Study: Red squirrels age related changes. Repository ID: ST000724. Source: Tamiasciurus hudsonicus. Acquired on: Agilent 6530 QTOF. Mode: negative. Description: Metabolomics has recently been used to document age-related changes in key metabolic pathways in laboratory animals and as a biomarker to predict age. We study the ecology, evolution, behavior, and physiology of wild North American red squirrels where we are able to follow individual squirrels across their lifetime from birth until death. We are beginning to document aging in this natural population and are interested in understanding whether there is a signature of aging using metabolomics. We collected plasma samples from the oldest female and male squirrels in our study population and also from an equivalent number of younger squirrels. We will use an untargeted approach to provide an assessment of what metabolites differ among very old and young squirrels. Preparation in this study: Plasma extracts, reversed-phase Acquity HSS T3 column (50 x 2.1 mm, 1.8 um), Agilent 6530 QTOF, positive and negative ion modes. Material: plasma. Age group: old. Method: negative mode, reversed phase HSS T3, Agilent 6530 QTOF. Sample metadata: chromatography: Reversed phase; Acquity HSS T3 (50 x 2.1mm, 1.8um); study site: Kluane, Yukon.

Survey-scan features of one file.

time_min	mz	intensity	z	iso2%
9.47	375.164	1.5e3	-	-
9.48	313.128	1.7e3	-	-
9.51	242.944	1.5e3	-	-
9.55	229.108	1.9e3	-	-
9.56	309.077	4.6e3	1	-
9.57	345.135	1.9e3	1	-
9.57	219.847	1.2e3	-	-
9.60	179.055	1.3e3	-	-
9.66	164.927	1.6e3	-	-
9.66	242.942	1.3e3	-	-
9.67	347.150	1.5e3	-	-
9.67	207.931	1.4e3	-	-
9.71	175.097	3.1e3	1	-
9.77	230.082	2.4e3	-	-
9.77	189.113	2.1e3	-	-
9.82	423.180	2.3e3	1	33
9.82	433.209	2.9e3	-	-
9.83	245.149	2.0e3	-	-
9.85	217.108	2.6e3	-	-
9.86	347.163	6.0e3	1	41
9.87	357.191	2.7e3	1	-
9.95	238.072	1.6e3	-	-
9.99	242.944	1.5e3	-	-
10.01	197.022	1.6e3	-	-
10.07	242.947	1.2e3	-	-
10.11	281.083	3.4e3	1	-
10.12	523.218	2.8e3	-	-
10.18	265.851	1.2e3	-	-
10.19	215.868	1.3e3	-	-
10.20	189.112	2.0e3	-	-
10.23	187.099	1.3e3	-	-
10.25	219.846	1.2e3	-	-
10.27	306.138	1.9e3	-	-
10.29	957.969	1.2e3	-	-
10.31	145.087	6.4e3	1	-
10.32	207.933	1.2e3	-	-
10.39	242.944	1.5e3	-	-
10.39	221.946	1.2e3	-	-
10.54	261.134	2.8e3	-	-
10.55	242.946	1.4e3	-	-
10.56	375.167	2.9e3	1	-
10.56	238.072	2.5e3	-	-
10.56	377.179	1.5e3	-	-
10.57	309.170	3.2e3	1	-
10.62	221.944	1.2e3	-	-
10.63	203.128	3.5e3	1	-
10.66	179.037	6.7e3	1	-
10.67	247.022	1.6e3	-	-
10.67	236.993	1.4e3	-	-
10.69	473.146	1.7e3	-	-
10.73	248.132	1.7e3	-	-
10.73	302.107	2.4e3	-	-
10.75	207.930	1.5e3	-	-
10.76	525.232	1.3e3	1	-
10.78	219.846	1.4e3	-	-
10.81	497.334	2.7e3	1	-
10.82	514.323	1.3e3	-	-
10.84	415.197	2.3e3	1	-
10.86	313.130	4.4e3	1	-
10.88	242.944	1.3e3	-	-
10.89	363.182	1.3e3	-	-
10.92	425.146	5.4e3	1	-
10.93	515.286	5.8e3	1	9
10.93	164.836	1.2e3	-	-
10.94	277.067	1.8e3	-	-
10.94	223.073	1.6e3	-	-
10.94	267.037	1.2e3	-	-
10.95	319.140	3.9e3	1	-
10.95	397.182	1.7e3	-	-
10.95	311.962	1.5e3	-	-
10.95	271.050	1.5e3	-	-
10.95	125.097	1.4e3	-	-
10.96	245.054	1.5e3	-	-
11.03	197.022	1.2e3	-	-
11.04	149.060	2.5e3	-	-
11.04	217.047	1.2e3	-	-
11.05	551.214	2.3e3	1	-
11.05	541.186	1.8e3	1	43
11.11	231.123	1.7e3	-	-
11.12	321.134	6.0e3	1	-
11.13	485.166	2.7e3	1	-
11.14	178.050	2.9e3	-	-
11.20	140.986	3.3e3	-	-
11.22	359.171	3.7e3	1	-
11.22	207.058	1.5e3	-	-
11.23	203.128	4.5e3	1	-
11.26	171.102	7.4e3	1	-
11.33	423.202	1.7e3	1	-
11.35	413.171	1.7e3	-	-
11.37	439.198	2.0e3	1	-
11.37	359.170	1.5e3	1	-
11.38	265.850	1.2e3	-	-
11.40	219.847	1.3e3	-	-
11.42	383.131	1.4e3	-	-
11.45	157.086	2.1e3	-	-
11.45	265.854	1.2e3	-	-
11.48	529.265	4.0e3	1	-
11.48	249.080	1.9e3	-	-
11.48	345.153	1.2e3	-	-
11.53	309.101	1.8e3	-	-
11.53	130.953	1.2e3	-	-
11.55	485.167	1.7e3	1	-
11.55	177.055	1.2e3	-	-
11.57	173.118	5.8e3	1	-
11.57	243.123	3.2e3	1	-
11.58	407.185	2.4e3	-	-
11.59	417.213	4.2e3	1	-
11.61	199.097	2.1e3	-	-
11.62	221.946	1.6e3	-	-
11.64	235.925	1.2e3	-	-
11.66	525.235	3.2e3	1	-
11.68	345.155	2.3e3	1	-
11.68	427.180	2.3e3	1	-
11.70	207.931	1.5e3	-	-
11.70	235.923	1.3e3	-	-
11.71	829.807	2.3e3	-	-
11.73	243.123	2.0e3	-	-
11.73	203.128	1.8e3	-	-
11.74	219.846	1.5e3	-	-
11.74	830.307	1.4e3	-	-
11.75	359.171	2.5e3	1	-
11.78	178.051	3.4e3	-	-
11.80	207.051	1.7e3	-	-
11.80	679.378	1.2e3	-	-
11.83	829.305	2.7e3	-	-
11.88	215.868	1.5e3	-	-
11.90	491.156	6.0e3	1	-
11.90	527.133	3.5e3	1	44
11.90	179.055	2.0e3	-	-
11.93	146.937	1.3e3	-	-
11.98	427.179	2.5e3	1	15
11.99	545.262	2.3e3	1	-
12.01	273.169	2.2e3	-	-
12.03	381.111	1.2e3	-	-
12.06	405.179	1.7e3	-	-
12.07	346.158	2.0e3	-	-
12.07	457.112	1.6e3	1	-
12.08	405.175	1.9e3	1	-
12.10	347.151	3.8e3	1	-
12.11	441.212	2.5e3	-	-
12.11	248.961	1.2e3	-	-
12.13	427.171	1.4e3	-	-
12.24	132.867	2.1e3	-	-
12.24	413.144	1.8e3	-	-
12.26	157.087	5.4e3	-	-
12.27	427.162	4.0e3	1	-
12.28	515.286	1.5e3	1	-
12.28	225.110	1.3e3	-	-
12.30	331.132	1.7e3	-	-
12.30	255.114	1.3e3	-	-
12.33	221.080	1.3e3	-	-
12.36	525.235	2.1e3	-	-
12.38	325.130	1.5e3	-	-
12.38	265.851	1.4e3	-	-
12.39	146.940	1.2e3	-	-
12.43	190.928	2.1e3	-	-
12.43	213.113	4.0e3	-	-
12.44	178.977	2.5e3	-	-
12.44	171.102	2.5e3	-	-
12.44	341.124	2.3e3	1	-
12.44	214.143	1.9e3	-	-
12.45	529.265	5.8e3	1	9
12.45	207.931	1.6e3	-	-
12.46	527.249	2.2e3	1	-
12.47	215.867	1.3e3	-	-
12.48	130.950	1.2e3	-	-
12.48	509.239	1.8e3	-	-
12.48	221.946	1.7e3	-	-
12.50	134.866	2.2e3	-	-
12.60	427.163	1.8e3	-	-
12.62	413.141	1.5e3	-	-
12.62	130.953	1.2e3	-	-
12.63	413.145	1.8e3	1	-
12.63	171.102	1.9e3	-	-
12.64	509.239	3.6e3	1	-
12.70	525.233	2.6e3	1	-
12.72	209.834	1.4e3	-	-
12.73	505.172	2.3e3	1	-
12.76	527.248	1.8e3	1	-
12.78	507.224	6.6e3	1	-
12.78	346.159	3.0e3	-	-
12.78	359.170	1.3e3	-	-
12.83	229.053	4.7e3	1	-
12.85	511.254	1.2e3	-	-
12.88	371.136	1.5e3	-	-
12.90	413.144	2.0e3	-	-
12.91	525.233	1.4e3	1	-
12.94	130.950	1.6e3	-	-
12.94	207.931	1.5e3	-	-
12.94	509.240	1.2e3	-	-
12.95	157.088	1.4e3	-	-
12.96	335.169	1.6e3	-	-
12.97	529.267	1.2e3	1	-
12.98	207.050	1.2e3	-	-
13.00	173.118	4.8e3	1	-
13.02	207.933	1.4e3	-	-
13.05	242.945	1.7e3	-	-
13.05	236.096	1.5e3	-	-
13.05	325.131	1.2e3	-	-
13.05	229.052	1.2e3	-	-
13.07	207.929	1.3e3	-	-
13.09	360.239	1.3e3	-	-
13.09	146.939	1.2e3	-	-
13.13	511.255	4.0e3	1	11
13.14	507.223	5.3e3	1	9
13.17	223.095	1.3e3	-	-
13.17	235.925	1.2e3	-	-
13.17	445.206	1.2e3	-	-
13.18	385.186	5.8e3	1	-
13.19	265.851	1.4e3	-	-
13.19	313.120	2.9e3	-	-
13.19	341.126	1.7e3	-	-
13.20	537.234	2.6e3	1	-
13.20	209.095	1.6e3	-	-
13.28	207.929	1.4e3	-	-
13.28	417.121	1.3e3	1	-
13.29	227.091	1.3e3	-	-
13.29	183.102	2.0e3	-	-
13.44	207.931	1.4e3	-	-
13.44	207.051	1.7e3	-	-
13.45	481.173	1.4e3	1	-
13.46	231.160	1.7e3	-	-
13.46	288.620	1.2e3	-	-
13.48	425.182	1.3e3	-	-
13.49	223.098	2.0e3	-	-
13.51	203.128	1.6e3	-	-
13.56	530.280	4.0e3	1	14
13.57	411.237	2.9e3	1	-
13.57	401.210	2.3e3	-	-
13.59	405.192	4.3e3	1	-
13.59	313.121	1.4e3	-	-
13.59	269.839	1.2e3	-	-
13.59	395.164	6.9e3	1	36
13.59	229.145	1.3e3	-	-
13.61	221.844	1.2e3	-	-
13.62	265.852	1.4e3	-	-
13.64	409.116	1.2e3	-	-
13.66	169.086	3.4e3	1	-
13.66	127.113	1.9e3	-	-
13.66	471.222	1.4e3	-	-
13.67	171.103	2.6e3	-	-
13.67	248.961	1.2e3	-	-
13.69	359.171	4.0e3	-	-
13.69	231.159	1.2e3	-	-
13.71	326.131	1.4e3	-	-
13.72	325.130	7.9e3	1	-
13.72	217.048	2.0e3	-	-
13.73	309.903	1.7e3	-	-
13.73	311.899	1.6e3	-	-
13.73	163.075	1.4e3	-	-
13.73	279.018	1.3e3	-	-
13.74	149.060	2.0e3	-	-
13.74	887.243	1.4e3	1	-
13.74	253.106	1.7e3	-	-
13.74	887.236	1.5e3	1	-
13.75	349.187	4.3e3	1	-
13.76	187.133	1.3e3	-	-
13.80	387.201	2.5e3	-	-
13.83	207.050	1.5e3	-	-
13.86	236.079	1.4e3	-	-
13.88	341.124	4.5e3	-	-
13.89	303.145	2.3e3	1	-
13.90	269.837	1.3e3	-	-
13.91	385.187	3.0e3	1	-
13.97	309.102	4.7e3	1	-
13.98	509.239	2.9e3	1	-
13.99	335.171	1.5e3	-	-
14.01	263.070	1.6e3	-	-
14.02	513.270	1.4e3	-	-
14.03	424.198	2.9e3	1	-
14.04	217.865	1.4e3	-	-
14.05	328.123	2.0e3	1	-
14.07	208.061	2.1e3	-	-
14.08	229.145	3.0e3	1	-
14.08	207.931	1.4e3	-	-
14.09	303.145	2.8e3	-	-
14.09	224.968	4.0e3	1	21
14.11	721.234	1.3e3	-	-
14.12	493.244	2.9e3	1	-
14.14	157.086	5.0e3	-	-
14.15	415.177	3.4e3	1	-
14.16	313.120	2.7e3	1	-
14.17	242.945	1.8e3	-	-
14.19	290.143	2.4e3	-	-
14.20	259.816	1.3e3	-	-
14.20	235.924	1.2e3	-	-
14.23	269.840	1.3e3	-	-
14.25	134.866	1.8e3	-	-
14.28	248.961	1.2e3	-	-
14.29	146.938	1.3e3	-	-
14.31	667.333	1.4e3	1	-
14.31	267.847	1.2e3	-	-
14.34	213.112	1.9e3	-	-
14.34	228.160	3.4e3	1	-
14.35	343.140	5.5e3	-	-
14.35	269.838	1.2e3	-	-
14.39	327.144	3.7e3	1	-
14.39	327.146	3.7e3	1	-
14.40	134.868	1.8e3	-	-
14.41	164.836	1.3e3	-	-
14.44	248.961	1.2e3	-	-
14.48	173.118	2.3e3	-	-
14.49	515.286	1.9e3	1	-
14.50	514.284	2.6e3	-	-
14.54	207.051	1.4e3	-	-
14.58	134.864	1.6e3	-	-
14.59	347.186	2.2e3	1	-
14.60	377.197	1.4e3	-	-
14.61	242.945	1.7e3	-	-
14.63	465.178	1.8e3	1	-
14.63	221.082	1.8e3	-	-
14.64	327.145	2.2e3	1	-
14.64	349.188	1.8e3	-	-
14.64	134.869	1.7e3	-	-
14.64	229.144	1.3e3	-	-
14.66	265.852	1.7e3	-	-
14.67	667.333	3.2e3	1	-
14.67	515.286	1.2e3	-	-
14.69	519.185	2.6e3	1	-
14.69	265.850	1.9e3	-	-
14.70	134.865	1.8e3	-	-
14.74	288.618	1.9e3	-	-
14.74	146.939	1.4e3	-	-
14.77	723.251	1.4e3	-	-
14.78	134.864	1.6e3	-	-
14.81	289.070	1.4e3	-	-
14.83	614.331	2.5e3	1	-
14.84	511.255	5.5e3	1	-
14.86	242.944	1.7e3	-	-
14.87	134.864	1.7e3	-	-
14.89	653.356	1.8e3	1	-
14.91	245.921	2.7e3	-	-
14.91	514.285	2.6e3	-	-
14.91	207.138	1.2e3	-	-
14.92	243.924	2.4e3	-	-
14.94	125.873	1.2e3	-	-
14.95	349.187	4.6e3	1	-
14.95	233.095	1.3e3	-	-
14.98	199.096	1.5e3	-	-
14.99	171.102	1.5e3	-	-
15.01	387.203	2.0e3	1	-
15.03	511.254	6.4e3	1	9
15.04	471.260	1.5e3	1	-
15.04	253.145	1.2e3	-	-
15.05	614.331	2.2e3	-	-
15.08	183.102	2.9e3	-	-
15.08	134.867	1.8e3	-	-
15.11	242.946	1.5e3	-	-
15.14	209.834	1.5e3	-	-
15.17	130.945	2.6e3	-	-
15.19	144.924	1.4e3	-	-
15.19	427.191	1.4e3	-	-
15.20	265.851	1.8e3	-	-
15.20	413.161	1.2e3	-	-
15.20	287.105	1.2e3	-	-
15.20	365.121	1.2e3	-	-
15.21	345.171	6.1e3	1	-
15.21	297.132	5.0e3	1	-
15.21	146.936	1.2e3	-	-
15.23	251.095	2.3e3	-	-
15.25	289.112	2.3e3	-	-
15.26	509.240	4.6e3	1	-
15.27	221.118	6.2e3	1	-
15.27	187.133	1.8e3	-	-
15.29	441.178	1.2e3	-	-
15.30	193.088	2.4e3	-	-
15.31	291.160	2.4e3	1	-
15.32	360.239	7.9e3	1	-
15.32	207.050	1.3e3	-	-
15.35	207.931	1.4e3	-	-
15.37	329.161	2.9e3	1	-
15.41	207.053	1.2e3	-	-
15.43	221.843	1.3e3	-	-
15.44	179.055	1.2e3	-	-
15.45	146.937	1.6e3	-	-
15.45	267.848	1.2e3	-	-
15.46	199.134	2.0e3	1	-
15.47	510.251	2.9e3	-	-
15.47	219.847	2.1e3	-	-
15.50	453.212	4.7e3	1	6
15.51	269.139	3.8e3	1	-
15.51	251.093	2.7e3	-	-
15.52	531.224	2.8e3	1	-
15.55	413.201	1.5e3	1	-
15.55	134.865	1.8e3	-	-
15.56	207.931	1.4e3	-	-
15.60	207.929	1.2e3	-	-
15.61	185.118	5.4e3	1	-
15.61	313.120	4.0e3	1	-
15.61	391.213	1.8e3	-	-
15.63	173.118	5.2e3	1	-
15.63	201.149	1.4e3	-	-
15.65	134.890	1.2e3	-	-
15.65	351.148	1.3e3	-	-
15.66	207.051	1.3e3	-	-
15.67	134.865	1.8e3	-	-
15.68	146.940	1.2e3	-	-
15.70	207.933	1.2e3	-	-
15.70	359.187	1.2e3	-	-
15.70	235.925	1.2e3	-	-
